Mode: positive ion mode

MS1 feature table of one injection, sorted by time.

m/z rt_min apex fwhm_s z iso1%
702.536 17.10 1.3e2 5 - -
533.469 17.10 1.3e2 17 - -
582.590 17.10 1.2e2 14 - -
521.467 17.10 1.2e2 4 - -
513.412 17.10 1.1e2 11 - -
569.467 17.10 1.1e2 8 - -
536.172 17.10 1.1e2 5 3 158
447.360 17.10 1.1e2 11 - -
660.637 17.10 1.0e2 10 - -
664.647 17.10 1.0e2 4 - -
481.439 17.10 9.6e1 11 - -
498.505 17.10 6.7e1 3 - -
630.477 17.10 6.4e1 5 - -
702.673 17.10 6.0e1 10 - -
612.184 17.10 5.9e1 10 - -
651.540 17.10 5.7e1 4 - -
569.577 17.10 5.6e1 7 - -
382.333 17.10 4.5e1 6 - -
506.453 17.11 1.2e2 16 - -
473.369 17.11 1.2e2 24 - -
540.537 17.11 1.1e2 10 - -
504.433 17.11 1.1e2 13 - -
467.421 17.11 9.9e1 5 - -
336.302 17.11 5.8e1 5 - -
832.242 17.11 5.6e1 12 - -
470.459 17.11 5.0e1 5 - -
584.489 17.12 1.3e2 7 - -
518.448 17.12 1.3e2 12 - -
547.482 17.12 1.3e2 6 - -
545.464 17.12 1.2e2 6 - -
605.570 17.12 1.2e2 6 - -
554.555 17.12 1.1e2 9 - -
499.400 17.12 1.1e2 33 - -
393.317 17.12 1.1e2 9 - -
443.334 17.12 1.0e2 18 - -
669.576 17.12 8.6e1 4 - -
537.170 17.12 5.6e1 9 - -
349.288 17.12 5.0e1 8 - -
834.241 17.12 4.4e1 7 - -
521.472 17.12 1.3e2 39 - -
429.315 17.12 1.0e2 12 1 37
644.606 17.12 9.8e1 13 - -
405.311 17.12 8.7e1 5 - -
425.375 17.12 8.3e1 17 - -
732.552 17.12 5.6e1 4 - -
355.289 17.12 5.3e1 9 - -
412.369 17.12 5.1e1 7 - -
772.583 17.12 4.1e1 4 - -
630.585 17.13 1.2e2 3 - -
379.304 17.13 1.2e2 22 - -
505.433 17.13 1.2e2 3 - -
525.502 17.13 1.0e2 5 - -
453.402 17.13 9.8e1 7 - -
553.534 17.13 9.7e1 4 - -
689.556 17.13 7.2e1 3 - -
448.382 17.13 6.2e1 13 - -
635.429 17.13 5.6e1 6 - -
694.597 17.13 5.1e1 6 - -
259.152 17.13 3.9e1 4 - -
624.631 17.14 1.2e2 5 - -
561.503 17.14 1.2e2 5 - -
479.425 17.14 1.1e2 3 - -
621.607 17.14 1.0e2 5 - -
478.426 17.14 9.7e1 38 - -
217.106 17.14 9.4e1 6 - -
670.610 17.14 7.9e1 5 - -
392.298 17.14 7.6e1 4 - -
688.539 17.14 6.8e1 5 - -
457.346 17.14 6.3e1 12 - -
366.322 17.15 1.3e2 14 - -
546.490 17.15 1.2e2 19 - -
464.407 17.15 1.2e2 26 - -
660.623 17.15 1.1e2 9 - -
627.536 17.15 1.0e2 4 - -
475.396 17.15 9.9e1 5 - -
436.378 17.15 9.4e1 7 - -
380.327 17.15 8.6e1 12 - -
541.438 17.15 7.7e1 2 - -
597.601 17.15 5.5e1 5 - -
720.711 17.15 4.7e1 5 - -
389.280 17.15 3.6e1 8 - -
630.578 17.16 1.3e2 4 - -
537.501 17.16 1.2e2 13 - -
554.564 17.16 1.2e2 7 - -
546.481 17.16 1.2e2 6 - -
662.649 17.16 1.1e2 5 - -
499.395 17.16 1.1e2 4 - -
515.417 17.16 1.0e2 7 - -
395.337 17.16 8.5e1 4 - -
489.332 17.16 7.5e1 4 - -
383.335 17.16 6.8e1 11 - -
717.563 17.16 6.3e1 5 - -
577.395 17.16 6.0e1 11 - -
427.306 17.16 4.6e1 3 - -
551.522 17.17 1.2e2 6 - -
629.543 17.17 1.2e2 8 - -
439.390 17.17 1.0e2 31 - -
671.566 17.17 9.4e1 4 - -
682.610 17.17 9.2e1 9 - -
533.374 17.17 6.9e1 3 - -
403.305 17.17 6.2e1 5 - -
751.533 17.17 5.4e1 6 - -
458.362 17.17 5.4e1 12 - -
791.609 17.17 4.2e1 4 - -
523.494 17.18 1.2e2 4 - -
619.567 17.18 1.2e2 3 - -
473.363 17.18 1.1e2 6 - -
393.314 17.18 1.1e2 19 - -
407.330 17.18 8.6e1 3 - -
354.284 17.18 6.8e1 9 - -
433.348 17.18 5.9e1 5 - -
359.239 17.18 5.1e1 8 - -
259.149 17.18 4.6e1 4 - -
774.591 17.18 4.1e1 5 - -
480.434 17.18 1.3e2 9 - -
591.549 17.18 1.2e2 11 - -
415.300 17.18 1.1e2 33 - -
650.650 17.18 1.0e2 5 - -
417.311 17.18 1.0e2 10 - -
687.598 17.18 9.1e1 4 - -
411.355 17.18 8.9e1 16 - -
744.595 17.18 8.7e1 5 - -
584.599 17.18 5.0e1 5 - -
799.634 17.18 3.6e1 5 - -
535.488 17.19 1.3e2 11 - -
662.642 17.19 1.3e2 7 - -
492.437 17.19 1.2e2 9 - -
423.351 17.19 1.2e2 13 - -
599.506 17.19 1.1e2 8 - -
461.376 17.19 1.1e2 29 - -
466.418 17.19 1.1e2 19 - -
603.554 17.19 1.1e2 4 - -
595.588 17.19 1.1e2 9 - -
450.396 17.19 1.1e2 33 - -
659.520 17.19 9.9e1 3 - -
712.616 17.19 8.7e1 22 - -
704.556 17.19 6.5e1 4 - -
727.615 17.19 6.3e1 6 - -
368.306 17.19 6.0e1 10 - -
663.461 17.19 5.6e1 7 - -
349.288 17.19 4.8e1 5 - -
327.254 17.19 4.7e1 4 - -
430.332 17.19 4.4e1 7 - -
523.851 17.19 4.1e1 7 - -
495.452 17.20 1.2e2 23 - -
589.524 17.20 1.2e2 7 - -
477.412 17.20 1.1e2 17 - -
613.514 17.20 1.1e2 3 - -
672.634 17.20 8.2e1 5 - -
539.427 17.20 5.8e1 8 - -
597.616 17.20 5.6e1 5 - -
730.573 17.20 4.7e1 5 - -
412.377 17.20 4.4e1 3 - -
523.482 17.21 1.3e2 7 - -
335.277 17.21 1.2e2 38 - -
670.583 17.21 1.2e2 5 - -
505.441 17.21 1.2e2 3 - -
545.461 17.21 1.1e2 8 - -
644.596 17.21 9.7e1 4 - -
421.349 17.21 9.2e1 16 - -
746.565 17.21 9.0e1 13 - -
405.318 17.21 8.6e1 7 - -
533.368 17.21 7.5e1 11 - -
102.090 17.21 7.2e1 41 - -
706.697 17.21 7.0e1 6 - -
336.293 17.21 6.0e1 7 - -
749.547 17.21 5.8e1 5 - -
215.124 17.21 4.7e1 7 - -
427.391 17.21 4.5e1 7 - -
584.490 17.22 1.2e2 11 - -
503.421 17.22 1.2e2 5 - -
455.386 17.22 1.2e2 13 - -
380.322 17.22 9.4e1 4 - -
539.525 17.22 9.2e1 6 - -
671.572 17.22 8.6e1 4 - -
420.337 17.22 8.5e1 9 - -
476.412 17.22 8.1e1 7 - -
675.637 17.22 6.5e1 4 - -
367.312 17.22 5.8e1 5 - -
291.249 17.22 5.3e1 10 - -
705.671 17.22 4.7e1 4 - -
505.312 17.22 4.1e1 5 - -
547.482 17.23 1.3e2 4 - -
491.423 17.23 1.2e2 18 - -
533.470 17.23 1.1e2 7 - -
394.339 17.23 9.5e1 31 - -
639.543 17.23 7.8e1 8 - -
553.442 17.23 7.1e1 7 - -
611.620 17.23 5.9e1 3 - -
559.473 17.24 1.1e2 4 - -
399.314 17.24 1.1e2 5 - -
627.535 17.24 1.1e2 8 - -
624.635 17.24 1.1e2 3 - -
643.555 17.24 9.9e1 7 - -
408.356 17.24 9.5e1 33 - -
664.663 17.24 9.2e1 7 - -
421.344 17.24 8.8e1 6 - -
644.501 17.24 8.7e1 4 - -
490.430 17.24 8.6e1 5 - -
381.324 17.24 7.6e1 5 - -
